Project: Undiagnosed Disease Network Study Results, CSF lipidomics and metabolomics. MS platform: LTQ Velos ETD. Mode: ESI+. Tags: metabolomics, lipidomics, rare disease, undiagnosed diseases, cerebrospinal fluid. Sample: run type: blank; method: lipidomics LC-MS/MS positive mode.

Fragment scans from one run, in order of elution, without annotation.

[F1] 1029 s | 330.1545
major (>33%): 330.155 | moderate (8-33%): 186.080 270.286 | minor (<8%): 145.101 207.112 258.101 268.247 269.314 311.375 312.208

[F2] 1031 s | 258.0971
major (>33%): 183.108 202.190 212.176 240.106 241.230 | moderate (8-33%): 143.009 198.134 198.912 217.886 239.048

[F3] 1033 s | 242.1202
major (>33%): 182.092 183.105 224.155 | moderate (8-33%): 177.206 196.208 199.952 | minor (<8%): 88.092 165.087 225.200 229.135

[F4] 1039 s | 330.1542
major (>33%): 145.107 186.051 270.088 | moderate (8-33%): 207.120 258.153 268.239 271.194 311.220 312.319 313.211

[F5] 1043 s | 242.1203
major (>33%): 182.167 | moderate (8-33%): 183.187 185.103 200.212 224.243 225.083 | minor (<8%): 168.014 196.160 205.259 223.201

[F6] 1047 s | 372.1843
major (>33%): 186.082 283.257 353.187 354.178 355.233 356.216 | moderate (8-33%): 128.989 187.144 256.814 259.037

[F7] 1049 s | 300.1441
major (>33%): 255.262 282.270 283.184 | moderate (8-33%): 138.051 143.043 168.084 236.252 237.259 271.089 291.704

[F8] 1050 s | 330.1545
major (>33%): 186.128 | moderate (8-33%): 145.094 207.087 227.161 258.200 268.307 312.337 313.166 | minor (<8%): 256.248 269.296

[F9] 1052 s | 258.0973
major (>33%): 183.209 198.153 240.161 241.230 | moderate (8-33%): 124.976 181.165 199.003 214.172 216.258 239.003

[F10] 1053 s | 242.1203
major (>33%): 182.077 183.155 200.124 224.148 | moderate (8-33%): 121.096 136.166 153.145 184.162 203.950 214.209

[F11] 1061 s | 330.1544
major (>33%): 186.004 | moderate (8-33%): 145.182 207.124 237.214 258.130 311.665 312.278 313.198 | minor (<8%): 148.008 272.197

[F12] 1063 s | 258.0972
major (>33%): 240.191 241.140 | moderate (8-33%): 140.042 147.014 186.042 201.036 216.907 | minor (<8%): 88.084 100.115 226.180

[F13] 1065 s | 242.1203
major (>33%): 182.116 200.138 224.179 | moderate (8-33%): 100.138 165.059 183.233 196.182 225.185 | minor (<8%): 127.170 194.979

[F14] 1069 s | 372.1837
major (>33%): 186.084 187.205 353.305 354.325 355.220 | moderate (8-33%): 159.166 260.288 283.209 312.342 313.963

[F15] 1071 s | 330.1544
major (>33%): 186.088 | moderate (8-33%): 145.114 207.109 258.081 269.810 311.315 312.344 | minor (<8%): 229.174 239.949 272.304

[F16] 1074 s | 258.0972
major (>33%): 186.189 198.196 199.050 239.149 240.171 241.213 | moderate (8-33%): 172.174 200.186 202.249 211.005

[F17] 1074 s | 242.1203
major (>33%): 182.089 183.130 224.198 | moderate (8-33%): 184.236 185.235 196.249 200.217 214.102 | minor (<8%): 199.148 223.016

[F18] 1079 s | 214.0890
major (>33%): 158.131 177.191 196.102 197.131 | moderate (8-33%): 69.028 131.128 154.119 178.182 179.127 186.112

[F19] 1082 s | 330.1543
major (>33%): 185.983 | moderate (8-33%): 145.146 207.136 258.034 268.221 270.180 272.250 311.300 312.207 313.197

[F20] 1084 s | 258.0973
major (>33%): 240.211 241.226 | moderate (8-33%): 90.106 109.139 187.018 196.996 198.237 213.122 215.961 | minor (<8%): 139.158

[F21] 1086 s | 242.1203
major (>33%): 182.047 183.132 200.157 224.215 | moderate (8-33%): 165.063 198.142 207.118 225.200 | minor (<8%): 113.054 214.169

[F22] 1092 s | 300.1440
major (>33%): 282.085 283.129 | moderate (8-33%): 109.055 183.076 199.088 226.098 226.936 244.246 258.231 | minor (<8%): 242.128

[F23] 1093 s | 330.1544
major (>33%): 186.067 | moderate (8-33%): 145.133 229.162 238.161 258.277 268.284 270.222 311.200 312.346 313.208

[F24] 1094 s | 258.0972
major (>33%): 198.958 216.816 227.971 240.168 241.124 | moderate (8-33%): 168.192 183.148 186.075 187.884 212.261

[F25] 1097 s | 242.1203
major (>33%): 182.176 224.141 | moderate (8-33%): 183.151 184.217 200.064 225.257 | minor (<8%): 143.010 165.118 179.209 196.142

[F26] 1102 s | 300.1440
major (>33%): 258.054 282.260 283.272 | moderate (8-33%): 109.122 142.912 189.999 195.168 198.183 240.079 244.055

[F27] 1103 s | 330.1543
major (>33%): 186.129 270.327 | moderate (8-33%): 73.090 207.177 237.267 258.106 268.311 311.253 312.251 313.158

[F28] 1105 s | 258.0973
major (>33%): 240.074 241.188 | moderate (8-33%): 186.120 198.103 199.108 217.104 222.247 228.134 229.844 239.005

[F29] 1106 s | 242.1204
major (>33%): 182.080 183.117 224.246 | moderate (8-33%): 106.117 127.113 196.183 200.155 206.180 225.244 | minor (<8%): 168.179

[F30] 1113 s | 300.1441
major (>33%): 110.096 168.181 229.209 240.182 268.263 282.229 283.066 | moderate (8-33%): 186.210 255.168 272.311
